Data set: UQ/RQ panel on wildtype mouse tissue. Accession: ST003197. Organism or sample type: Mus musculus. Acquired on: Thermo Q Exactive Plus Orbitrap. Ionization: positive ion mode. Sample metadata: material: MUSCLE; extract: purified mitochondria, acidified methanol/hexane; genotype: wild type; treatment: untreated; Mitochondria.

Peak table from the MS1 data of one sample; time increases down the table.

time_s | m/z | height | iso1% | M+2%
402 | 600.471 | 3.8e4 | - | -
402 | 936.703 | 1.7e4 | - | -
402 | 637.600 | 1.7e4 | - | -
402 | 829.662 | 1.7e4 | - | -
402 | 648.467 | 1.5e4 | - | -
402 | 783.721 | 1.4e4 | - | -
403 | 808.746 | 2.6e4 | 58 | -
403 | 956.782 | 2.5e4 | - | -
403 | 683.641 | 2.2e4 | - | -
403 | 813.710 | 1.8e4 | - | -
403 | 830.661 | 1.6e4 | - | -
403 | 820.755 | 1.2e4 | - | -
403 | 645.507 | 2.1e4 | - | -
403 | 652.629 | 2.0e4 | - | -
403 | 793.592 | 1.8e4 | - | -
403 | 719.548 | 1.6e4 | 63 | -
404 | 892.699 | 2.0e4 | - | -
404 | 841.679 | 1.8e4 | - | -
404 | 953.853 | 1.8e4 | - | -
404 | 950.828 | 4.2e4 | 76 | -
404 | 868.686 | 2.8e4 | - | -
404 | 796.527 | 2.2e4 | - | -
404 | 933.696 | 2.0e4 | - | -
404 | 979.865 | 1.3e4 | - | -
404 | 607.391 | 1.2e4 | - | -
405 | 943.719 | 1.7e4 | - | -
405 | 832.628 | 1.3e4 | - | -
405 | 941.713 | 1.2e4 | - | -
406 | 973.750 | 2.3e4 | - | -
406 | 918.694 | 1.9e4 | - | -
406 | 819.601 | 1.3e4 | - | -
406 | 653.632 | 1.2e4 | - | -
406 | 956.762 | 3.1e4 | - | -
406 | 957.774 | 3.1e4 | 51 | -
406 | 732.552 | 2.6e4 | - | -
406 | 915.692 | 1.4e4 | - | -
406 | 989.727 | 1.3e4 | - | -
407 | 811.571 | 1.4e4 | - | -
407 | 835.578 | 2.0e4 | - | -
407 | 863.616 | 1.5e4 | - | -
407 | 949.734 | 1.2e4 | - | -
409 | 963.714 | 5.1e4 | 83 | 68
409 | 948.736 | 3.6e4 | - | -
409 | 751.523 | 2.0e4 | - | -
409 | 990.732 | 1.8e4 | 67 | -
409 | 617.468 | 1.8e4 | - | -
409 | 605.426 | 1.7e4 | - | -
409 | 774.584 | 1.4e4 | - | -
409 | 982.873 | 1.3e4 | - | -
410 | 927.831 | 3.8e4 | - | -
410 | 899.751 | 2.4e4 | - | -
410 | 904.850 | 2.2e4 | - | -
410 | 928.844 | 5.2e4 | - | -
410 | 882.772 | 3.6e4 | 41 | -
410 | 710.499 | 2.2e4 | - | -
410 | 940.729 | 1.5e4 | 82 | -
411 | 904.839 | 2.6e4 | - | -
411 | 748.550 | 2.1e4 | - | -
412 | 613.616 | 4.6e4 | - | -
412 | 669.428 | 3.1e4 | - | -
412 | 677.476 | 2.2e4 | - | -
412 | 705.509 | 1.6e4 | - | -
412 | 648.465 | 1.4e4 | - | -
412 | 854.589 | 1.3e4 | - | -
412 | 686.402 | 3.4e4 | 35 | -
412 | 730.424 | 2.5e4 | - | -
412 | 649.442 | 2.4e4 | - | -
412 | 732.558 | 2.3e4 | - | -
412 | 704.517 | 1.9e4 | - | -
412 | 956.874 | 1.8e4 | - | -
412 | 643.370 | 1.8e4 | - | -
412 | 656.525 | 1.8e4 | - | -
412 | 619.431 | 1.6e4 | - | -
412 | 654.604 | 1.4e4 | - | -
412 | 707.487 | 1.2e4 | - | -
413 | 700.556 | 1.8e4 | - | -
413 | 817.449 | 1.7e4 | - | -
413 | 639.412 | 1.7e4 | - | -
413 | 717.552 | 1.6e4 | - | -
413 | 651.442 | 1.4e4 | - | -
414 | 686.545 | 2.3e4 | - | -
414 | 930.858 | 2.0e4 | - | -
414 | 811.565 | 1.5e4 | - | -
414 | 957.864 | 1.4e4 | - | -
414 | 673.524 | 1.4e4 | - | -
414 | 857.756 | 1.4e4 | - | -
414 | 642.515 | 2.8e4 | - | -
414 | 979.685 | 1.3e4 | - | -
415 | 723.503 | 2.3e4 | - | -
415 | 760.580 | 2.0e4 | - | -
415 | 645.499 | 1.9e4 | - | -
415 | 612.505 | 1.4e4 | - | -
415 | 749.551 | 1.3e4 | - | -
415 | 758.743 | 1.3e4 | 76 | -
415 | 802.594 | 1.3e4 | - | -
415 | 835.570 | 1.7e4 | - | -
415 | 874.258 | 1.4e4 | - | -
416 | 730.562 | 2.5e4 | - | -
416 | 689.524 | 1.8e4 | - | -
416 | 892.693 | 1.5e4 | - | -
416 | 789.599 | 1.4e4 | - | -
416 | 733.551 | 1.4e4 | - | -
416 | 650.439 | 1.3e4 | - | -
416 | 706.502 | 1.3e4 | - | -
416 | 735.526 | 1.2e4 | - | -
417 | 682.640 | 2.9e4 | - | -
417 | 853.177 | 2.5e4 | - | -
417 | 661.506 | 2.3e4 | - | -
417 | 854.167 | 2.1e4 | 86 | 45
417 | 914.733 | 2.0e4 | - | -
417 | 796.531 | 2.2e4 | - | -
417 | 633.644 | 1.9e4 | - | -
417 | 690.524 | 1.7e4 | - | -
417 | 791.552 | 1.4e4 | - | -
417 | 693.471 | 1.3e4 | - | -
417 | 731.504 | 1.3e4 | - | -
418 | 938.700 | 4.2e4 | 80 | -
418 | 610.599 | 3.7e4 | 50 | -
418 | 640.608 | 2.4e4 | - | -
418 | 935.701 | 2.3e4 | - | -
418 | 899.747 | 2.2e4 | - | -
418 | 886.690 | 1.8e4 | 60 | -
418 | 617.468 | 1.8e4 | - | -
418 | 841.674 | 1.6e4 | - | -
418 | 884.696 | 1.5e4 | - | -
418 | 683.433 | 1.5e4 | - | -
418 | 682.494 | 1.5e4 | - | -
418 | 915.701 | 1.4e4 | - | -
418 | 875.258 | 1.4e4 | - | -
418 | 749.540 | 1.3e4 | - | -
419 | 933.703 | 1.4e4 | - | -
419 | 851.798 | 3.0e4 | - | -
419 | 958.798 | 1.5e4 | - | -
420 | 913.688 | 3.6e4 | - | -
420 | 912.692 | 3.3e4 | - | -
420 | 957.782 | 2.1e4 | - | -
420 | 661.501 | 2.0e4 | - | -
420 | 687.545 | 1.5e4 | - | -
420 | 724.513 | 1.3e4 | - | -
420 | 945.731 | 1.2e4 | 95 | -
421 | 885.678 | 3.5e4 | - | -
421 | 698.661 | 2.4e4 | - | -
421 | 940.714 | 1.7e4 | 79 | -
421 | 775.576 | 1.5e4 | - | -
421 | 624.617 | 1.4e4 | - | -
422 | 927.842 | 2.2e4 | - | -
422 | 868.696 | 2.1e4 | - | -
422 | 886.702 | 1.8e4 | - | -
422 | 943.723 | 1.7e4 | - | -
422 | 774.586 | 1.5e4 | - | -
422 | 933.686 | 1.3e4 | 78 | -
422 | 650.645 | 1.3e4 | 50 | -
423 | 686.424 | 3.8e4 | - | -
423 | 935.711 | 2.8e4 | - | -
423 | 883.669 | 2.7e4 | - | -
423 | 880.613 | 2.6e4 | - | -
423 | 640.594 | 2.3e4 | - | -
423 | 910.696 | 2.0e4 | - | -
423 | 611.619 | 1.9e4 | - | -
423 | 884.684 | 1.7e4 | - | -
423 | 703.533 | 1.3e4 | - | -
423 | 928.829 | 1.2e4 | - | -
423 | 919.713 | 4.7e4 | - | -
423 | 607.391 | 1.3e4 | - | -
424 | 710.514 | 2.5e4 | - | -
425 | 726.455 | 2.2e4 | - | -
425 | 617.469 | 1.6e4 | - | -
425 | 796.543 | 1.5e4 | - | -
426 | 638.616 | 3.1e4 | 41 | -
426 | 788.897 | 1.9e4 | - | -
426 | 952.855 | 1.8e4 | - | -
426 | 881.625 | 1.8e4 | - | -
426 | 674.507 | 1.4e4 | - | -
427 | 776.789 | 2.9e4 | - | -
427 | 973.756 | 1.8e4 | - | -
427 | 927.818 | 1.7e4 | - | -
427 | 857.661 | 1.3e4 | - | -
427 | 781.746 | 2.6e4 | - | -
427 | 804.820 | 2.0e4 | 54 | -
427 | 719.548 | 1.4e4 | 57 | -
428 | 914.834 | 3.2e4 | 58 | -
428 | 777.792 | 1.9e4 | - | -
428 | 939.709 | 1.7e4 | - | -
428 | 978.730 | 1.5e4 | - | -
428 | 945.719 | 1.4e4 | - | -
428 | 933.687 | 1.3e4 | - | -
428 | 759.757 | 1.2e4 | - | -
430 | 898.754 | 2.6e4 | - | -
430 | 782.741 | 1.3e4 | - | -
430 | 916.843 | 2.2e4 | - | -
430 | 872.763 | 1.6e4 | - | -
431 | 935.726 | 4.7e4 | 66 | -
431 | 885.704 | 4.4e4 | 50 | -
431 | 951.698 | 2.5e4 | 86 | -
431 | 645.494 | 1.6e4 | - | -
431 | 892.681 | 1.6e4 | - | -
431 | 751.530 | 1.8e4 | - | -
431 | 793.595 | 1.7e4 | - | -
431 | 872.780 | 1.5e4 | - | -
431 | 777.581 | 1.4e4 | - | -
432 | 601.465 | 1.7e4 | - | -
433 | 925.692 | 2.2e4 | - | -
433 | 953.697 | 1.6e4 | - | -
433 | 648.478 | 1.3e4 | - | -
433 | 817.449 | 2.5e4 | - | -
433 | 619.430 | 1.7e4 | - | -
433 | 693.471 | 1.6e4 | - | -
433 | 928.697 | 1.4e4 | 73 | -
433 | 819.606 | 1.3e4 | 67 | -
434 | 920.720 | 2.6e4 | - | -
434 | 703.416 | 1.6e4 | - | -
434 | 933.671 | 1.3e4 | - | -
435 | 710.511 | 2.2e4 | - | -
435 | 902.834 | 1.7e4 | - | -
435 | 648.463 | 1.4e4 | - | -
435 | 887.703 | 1.3e4 | - | -
435 | 911.702 | 3.8e4 | 62 | 48
435 | 857.693 | 3.3e4 | - | -
435 | 836.770 | 3.0e4 | 75 | -
435 | 858.685 | 2.5e4 | - | -
436 | 841.731 | 3.6e4 | 52 | -
436 | 673.532 | 1.7e4 | - | -
438 | 635.466 | 2.7e4 | - | -
438 | 920.706 | 2.7e4 | - | -
438 | 788.609 | 1.9e4 | - | -
438 | 891.686 | 1.9e4 | - | -
439 | 919.717 | 4.9e4 | - | -
439 | 631.549 | 2.5e4 | - | -
439 | 892.694 | 2.1e4 | - | -
439 | 918.701 | 1.6e4 | - | -
439 | 943.696 | 1.4e4 | - | -
439 | 787.590 | 1.3e4 | - | -
440 | 733.544 | 1.3e4 | - | -
441 | 880.765 | 1.6e4 | - | -
441 | 731.489 | 1.7e4 | - | -
441 | 939.704 | 1.7e4 | - | -
442 | 689.525 | 1.6e4 | - | -
442 | 843.688 | 1.6e4 | - | -
442 | 717.558 | 1.5e4 | - | -
442 | 727.468 | 1.5e4 | - | -
443 | 626.667 | 3.4e4 | 54 | -
443 | 793.588 | 1.5e4 | - | -
443 | 858.669 | 1.3e4 | - | -
443 | 767.526 | 2.0e4 | - | -
443 | 645.506 | 1.7e4 | - | -
443 | 693.470 | 1.5e4 | - | -
443 | 749.542 | 1.3e4 | - | -
444 | 935.817 | 2.2e4 | - | -
444 | 732.556 | 2.1e4 | - | -
444 | 941.699 | 1.6e4 | - | -
444 | 647.459 | 1.3e4 | - | -
444 | 976.767 | 1.3e4 | - | -
444 | 930.856 | 4.5e4 | 50 | -
444 | 992.744 | 2.7e4 | 56 | -
444 | 704.519 | 1.6e4 | - | -
444 | 674.514 | 1.3e4 | - | -
445 | 928.845 | 5.2e4 | 57 | -
445 | 965.727 | 5.0e4 | - | -
445 | 929.849 | 3.6e4 | - | -
445 | 967.728 | 3.1e4 | - | -
445 | 660.493 | 2.4e4 | - | -
445 | 638.606 | 1.9e4 | - | -
445 | 746.557 | 1.5e4 | - | -
446 | 677.470 | 2.2e4 | - | -
446 | 975.765 | 2.1e4 | - | -
446 | 835.573 | 1.9e4 | - | -
446 | 991.738 | 1.5e4 | - | -
446 | 751.536 | 1.5e4 | - | -
446 | 879.792 | 1.4e4 | - | -
447 | 931.858 | 2.3e4 | - | -
447 | 966.731 | 4.3e4 | - | -
447 | 968.725 | 1.6e4 | - | -
447 | 958.888 | 1.5e4 | - | -
447 | 791.556 | 1.4e4 | - | -
448 | 901.744 | 1.5e4 | - | -
448 | 633.452 | 1.3e4 | - | -
449 | 939.714 | 4.6e4 | - | -
449 | 605.532 | 2.2e4 | - | -
449 | 942.724 | 1.7e4 | - | -
449 | 767.535 | 1.4e4 | - | -
449 | 721.499 | 1.3e4 | - | -
450 | 906.843 | 1.2e4 | - | -
450 | 732.801 | 2.3e4 | 69 | -
450 | 730.562 | 2.0e4 | - | -
450 | 651.451 | 1.8e4 | - | -
450 | 932.873 | 1.5e4 | - | -
450 | 639.409 | 1.2e4 | - | -
451 | 810.551 | 2.4e4 | 36 | -
451 | 652.447 | 1.6e4 | - | -
451 | 775.578 | 1.4e4 | - | -
452 | 941.710 | 3.3e4 | - | -
452 | 920.715 | 2.2e4 | - | -
452 | 659.512 | 1.6e4 | - | -
452 | 753.513 | 2.1e4 | - | -
452 | 943.722 | 1.8e4 | - | -
452 | 835.565 | 1.7e4 | - | -
452 | 648.471 | 1.3e4 | - | -
453 | 673.525 | 1.6e4 | - | -
454 | 631.554 | 1.8e4 | - | -
454 | 601.469 | 1.5e4 | - | -
455 | 940.716 | 3.8e4 | - | -
455 | 936.714 | 1.6e4 | - | -
455 | 707.484 | 1.3e4 | - | -
455 | 702.536 | 2.1e4 | - | -
456 | 912.714 | 2.1e4 | - | -
456 | 858.770 | 1.4e4 | - | -
457 | 879.833 | 2.8e4 | - | -
457 | 629.502 | 1.9e4 | - | -
458 | 920.701 | 2.6e4 | - | -
458 | 732.557 | 2.1e4 | - | -
458 | 900.760 | 1.6e4 | - | -
458 | 767.527 | 1.5e4 | - | -
458 | 657.531 | 1.3e4 | - | -
459 | 913.703 | 4.2e4 | 51 | 61
459 | 738.542 | 1.6e4 | - | -
459 | 717.554 | 1.4e4 | - | -
459 | 749.545 | 1.2e4 | - | -
459 | 788.611 | 2.0e4 | - | -
459 | 910.684 | 1.7e4 | - | -
459 | 677.486 | 1.6e4 | - | -
459 | 886.705 | 1.5e4 | - | -
459 | 791.554 | 1.4e4 | - | -
459 | 719.543 | 1.4e4 | - | -
459 | 814.640 | 1.4e4 | - | -
459 | 647.463 | 1.2e4 | - | -
460 | 870.713 | 2.5e4 | - | -
460 | 777.575 | 1.4e4 | - | -
460 | 866.680 | 1.4e4 | - | -
460 | 764.558 | 1.4e4 | - | -
460 | 796.527 | 2.0e4 | - | -
460 | 704.517 | 1.9e4 | - | -
460 | 884.682 | 1.6e4 | - | -
460 | 656.534 | 1.6e4 | - | -
460 | 693.474 | 1.3e4 | - | -
460 | 703.535 | 1.3e4 | - | -
460 | 633.460 | 1.2e4 | - | -
461 | 649.450 | 1.5e4 | - | -
461 | 761.578 | 1.3e4 | - | -
461 | 790.584 | 1.3e4 | - | -
462 | 748.551 | 2.0e4 | - | -
462 | 819.594 | 1.4e4 | - | -
462 | 887.699 | 1.2e4 | - | -
463 | 922.734 | 3.0e4 | - | -
463 | 917.699 | 2.7e4 | - | -
463 | 751.536 | 1.8e4 | - | -
463 | 943.716 | 1.6e4 | - | -
464 | 617.477 | 1.3e4 | - | -
465 | 638.611 | 3.3e4 | - | -
465 | 666.645 | 2.4e4 | - | -
465 | 753.518 | 1.7e4 | 58 | -
465 | 886.696 | 1.4e4 | - | -
465 | 879.597 | 1.9e4 | - | -
465 | 892.676 | 1.7e4 | - | -
466 | 937.721 | 2.6e4 | - | -
466 | 682.481 | 1.7e4 | - | -
466 | 732.798 | 1.6e4 | - | -
466 | 641.594 | 1.4e4 | - | -
466 | 904.845 | 1.4e4 | - | -
467 | 853.728 | 1.2e4 | - | -
467 | 661.497 | 1.9e4 | 51 | -
467 | 601.468 | 1.8e4 | - | -
467 | 811.566 | 1.3e4 | - | -
468 | 874.786 | 1.6e4 | 61 | -
469 | 916.849 | 2.0e4 | - | -
470 | 732.560 | 2.1e4 | - | -
470 | 677.477 | 1.5e4 | - | -
470 | 886.706 | 1.3e4 | - | -
470 | 910.694 | 1.6e4 | - | -
471 | 638.603 | 4.6e4 | - | -
471 | 937.741 | 3.2e4 | - | -
471 | 666.465 | 1.8e4 | - | -
471 | 682.490 | 1.7e4 | - | -
471 | 832.634 | 1.3e4 | - | -
471 | 733.544 | 1.2e4 | - | -
471 | 841.675 | 1.5e4 | - | -
472 | 890.823 | 3.7e4 | - | -
473 | 666.640 | 4.3e4 | 47 | -
473 | 899.746 | 2.3e4 | - | -
473 | 891.843 | 2.1e4 | - | -
473 | 872.739 | 1.9e4 | - | -
473 | 916.858 | 1.5e4 | - | -
473 | 700.557 | 1.4e4 | - | -
473 | 915.700 | 1.4e4 | - | -
473 | 638.614 | 4.4e4 | - | -
473 | 922.736 | 3.8e4 | - | -
473 | 879.604 | 2.8e4 | 72 | -
473 | 935.705 | 2.4e4 | - | -
473 | 883.677 | 2.1e4 | - | -
473 | 730.422 | 2.0e4 | - | -
473 | 938.730 | 2.0e4 | - | -
473 | 814.646 | 1.5e4 | - | -
473 | 611.354 | 1.5e4 | - | -
474 | 640.592 | 3.7e4 | - | -
474 | 642.513 | 2.9e4 | - | -
474 | 750.525 | 2.5e4 | 73 | -
474 | 817.449 | 2.3e4 | - | -
474 | 881.788 | 2.2e4 | - | -
474 | 639.606 | 2.1e4 | - | -
474 | 868.694 | 2.1e4 | - | -
474 | 753.512 | 1.9e4 | - | -
